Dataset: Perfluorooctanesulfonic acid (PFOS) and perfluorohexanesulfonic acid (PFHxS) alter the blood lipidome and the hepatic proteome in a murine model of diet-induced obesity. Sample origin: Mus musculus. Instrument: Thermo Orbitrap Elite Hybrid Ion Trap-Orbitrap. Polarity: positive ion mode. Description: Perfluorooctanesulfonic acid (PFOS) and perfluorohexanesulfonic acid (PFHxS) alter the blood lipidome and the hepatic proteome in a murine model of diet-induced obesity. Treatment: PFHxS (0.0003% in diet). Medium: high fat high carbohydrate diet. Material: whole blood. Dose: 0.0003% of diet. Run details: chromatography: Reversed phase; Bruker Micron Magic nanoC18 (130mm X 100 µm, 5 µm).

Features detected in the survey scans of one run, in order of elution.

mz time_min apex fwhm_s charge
491.035 42.82 6.6e3 31 -
832.239 42.82 6.5e3 38 -
734.568 42.82 6.3e3 31 1
619.096 42.82 5.8e3 21 1
1078.261 42.82 5.3e3 31 -
562.143 42.82 4.8e3 24 -
810.599 42.82 4.8e3 28 -
576.158 42.82 4.7e3 26 -
802.179 42.82 4.4e3 27 1
1002.284 42.82 4.2e3 34 -
402.988 42.82 4.1e3 78 -
635.127 42.82 4.1e3 28 -
1097.256 42.82 4.1e3 60 -
429.621 42.82 4.0e3 34 -
782.568 42.82 4.0e3 35 -
640.071 42.82 3.8e3 37 -
1004.509 42.82 3.5e3 24 1
786.599 42.82 3.2e3 85 -
641.068 42.82 3.1e3 42 -
469.118 42.82 3.0e3 88 -
429.555 42.82 3.0e3 31 -
784.583 42.82 3.0e3 80 -
513.143 42.82 2.9e3 17 -
952.216 42.82 2.8e3 103 -
913.192 42.82 2.8e3 21 1
705.190 42.82 2.6e3 27 -
677.175 42.82 2.6e3 28 -
476.039 42.82 2.5e3 24 -
353.268 42.82 2.5e3 17 -
758.568 42.82 2.5e3 38 -
403.018 42.82 2.5e3 109 -
370.085 42.82 2.4e3 94 -
788.109 42.82 2.3e3 72 -
405.961 42.82 2.2e3 55 -
605.548 42.82 2.2e3 54 -
877.177 42.82 2.2e3 58 -
1024.237 42.82 1.7e3 33 -
517.086 42.82 1.6e3 17 -
835.236 42.82 1.6e3 22 -
839.174 42.82 1.5e3 22 -
413.325 43.04 3.8e3 18 -
429.575 43.04 1.7e3 18 -
355.596 43.04 1.7e3 30 -
354.725 43.09 2.3e3 77 -
712.144 43.16 5.7e3 53 -
354.785 43.16 1.8e3 41 -
429.528 43.20 2.9e3 45 -
354.742 43.20 2.7e3 18 -
354.764 43.20 2.7e3 32 -
355.402 43.20 2.6e3 37 -
428.514 43.20 2.5e3 37 -
428.654 43.20 2.5e3 23 -
355.512 43.20 2.4e3 34 -
429.503 43.20 2.1e3 54 -
432.265 43.20 2.1e3 39 -
429.640 43.27 3.0e3 151 -
429.707 43.27 2.7e3 78 -
429.630 43.27 2.4e3 65 -
355.524 43.27 2.4e3 25 -
429.542 43.27 2.4e3 60 -
355.361 43.27 2.3e3 52 -
354.592 43.27 2.2e3 34 -
909.237 43.27 2.1e3 88 -
354.605 43.27 1.9e3 37 -
1098.255 43.27 1.9e3 62 -
1408.363 43.27 1.8e3 64 -
428.454 43.27 1.6e3 72 -
409.115 43.34 9.6e3 18 -
448.099 43.34 8.1e3 57 -
639.070 43.34 6.8e3 22 -
1335.344 43.34 4.2e3 18 -
429.440 43.34 3.3e3 106 -
419.038 43.34 3.3e3 38 -
726.212 43.34 3.3e3 91 -
875.178 43.34 2.9e3 27 -
428.464 43.34 2.7e3 46 -
493.013 43.34 2.4e3 93 -
355.476 43.34 2.3e3 62 -
420.031 43.34 2.3e3 52 -
354.599 43.34 2.3e3 46 -
428.588 43.34 2.3e3 73 -
553.016 43.34 2.3e3 51 -
354.810 43.34 2.3e3 49 -
715.087 43.34 2.2e3 65 -
581.083 43.34 2.1e3 95 -
376.095 43.34 2.1e3 32 -
428.635 43.34 2.1e3 47 -
428.603 43.34 2.0e3 41 -
354.694 43.34 2.0e3 30 -
429.474 43.34 1.9e3 43 -
688.198 43.40 1.8e4 87 -
417.040 43.40 1.7e4 22 -
483.133 43.40 1.1e4 47 1
353.267 43.40 7.1e3 19 -
569.400 43.40 6.9e3 11 -
427.923 43.40 6.4e3 34 -
411.133 43.40 5.7e3 47 -
525.375 43.40 3.7e3 24 -
596.135 43.40 3.7e3 62 -
435.086 43.40 3.6e3 59 -
